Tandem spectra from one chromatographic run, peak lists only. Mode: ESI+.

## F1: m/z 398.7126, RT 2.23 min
171.055 100
143.058 46
86.029 39
155.059 33
127.061 28
129.076 22
143.093 22
242.099 22
286.139 22
115.059 22
175.098 21
86.066 20
255.131 18
120.054 18
157.074 17
70.031 16
212.121 13
185.073 13

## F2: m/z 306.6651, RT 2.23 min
132.040 100
227.132 62
155.058 52
86.029 48
127.060 45
70.031 38
86.065 37
129.076 35
143.094 25
195.132 25
120.054 25
171.055 24
84.049 22
237.117 20
115.058 20
244.149 17
112.059 17
294.145 16

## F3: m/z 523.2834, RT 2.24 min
238.103 100
495.291 80
420.255 78
523.285 74
127.061 70
153.080 67
155.059 67
171.055 65
210.106 62
183.130 43
70.031 40
129.077 37
96.051 36
421.258 34
448.251 33
286.163 33
86.029 32
143.057 31

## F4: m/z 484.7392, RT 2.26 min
171.056 100
399.683 73
143.094 68
155.059 59
127.061 58
143.058 52
400.184 50
86.029 46
70.032 43
124.013 38
315.147 34
129.076 30
244.115 25
115.059 23
86.065 22
171.092 20
120.054 20
159.055 15

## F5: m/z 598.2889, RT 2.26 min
513.232 100
428.194 81
513.735 62
428.698 51
171.055 45
127.061 37
155.058 29
189.067 28
399.683 26
514.234 23
143.057 22
143.094 19
129.077 18
379.669 18
86.029 18
70.031 14
244.114 14
429.199 13

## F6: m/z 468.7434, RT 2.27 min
155.059 100
127.061 97
171.055 44
129.076 35
70.031 31
143.057 25
226.103 22
86.065 19
115.059 18
229.138 18
86.028 17
159.054 17
183.128 17
173.071 15
141.042 14
244.115 12
388.215 12
325.175 12

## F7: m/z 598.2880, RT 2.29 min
513.234 100
428.196 74
513.734 66
171.055 49
155.059 47
428.697 43
189.067 42
127.061 37
86.029 28
129.076 26
514.238 25
143.094 21
244.113 20
70.031 19
143.057 17
379.669 16
429.197 16
268.115 15

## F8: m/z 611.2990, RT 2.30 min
155.059 100
286.127 73
127.061 70
189.067 50
343.152 25
171.055 22
268.116 20
286.165 20
456.239 19
70.032 16
325.140 16
229.101 14
129.076 13
498.301 12
183.130 12
115.060 12
553.296 11
187.089 11

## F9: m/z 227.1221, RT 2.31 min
181.077 100
125.045 56
153.079 14
86.065 8
153.115 7
182.079 6
70.031 5
124.085 4
227.123 3
68.015 3
84.013 3

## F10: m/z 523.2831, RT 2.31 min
238.103 100
495.288 85
171.055 82
523.282 79
420.254 75
155.059 69
210.106 62
127.060 60
153.079 52
96.051 47
183.129 46
70.032 39
129.077 38
448.248 37
86.029 34
392.258 33
143.057 33
286.163 32

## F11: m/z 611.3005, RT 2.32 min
155.059 100
127.061 90
286.127 70
189.067 51
456.239 31
268.116 28
286.162 27
229.101 27
171.055 26
325.140 22
343.151 21
553.295 20
535.283 16
70.031 15
129.075 14
115.059 14
183.128 13
156.061 13

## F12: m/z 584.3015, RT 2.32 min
414.191 100
244.113 84
171.055 74
155.058 56
127.060 38
417.173 30
415.195 28
129.077 28
143.058 27
339.156 27
70.031 26
301.140 26
189.067 24
169.075 24
115.060 22
226.102 22
143.094 20
86.029 19

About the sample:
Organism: Bacillus sp.
Acquired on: impact HD
Sample: material: culture extract of skin isolate; medium: TSB; setting: human skin isolate; extract: SPE HLB, 100% MeOH elution
Project: Human Skin Microbiome Isolates
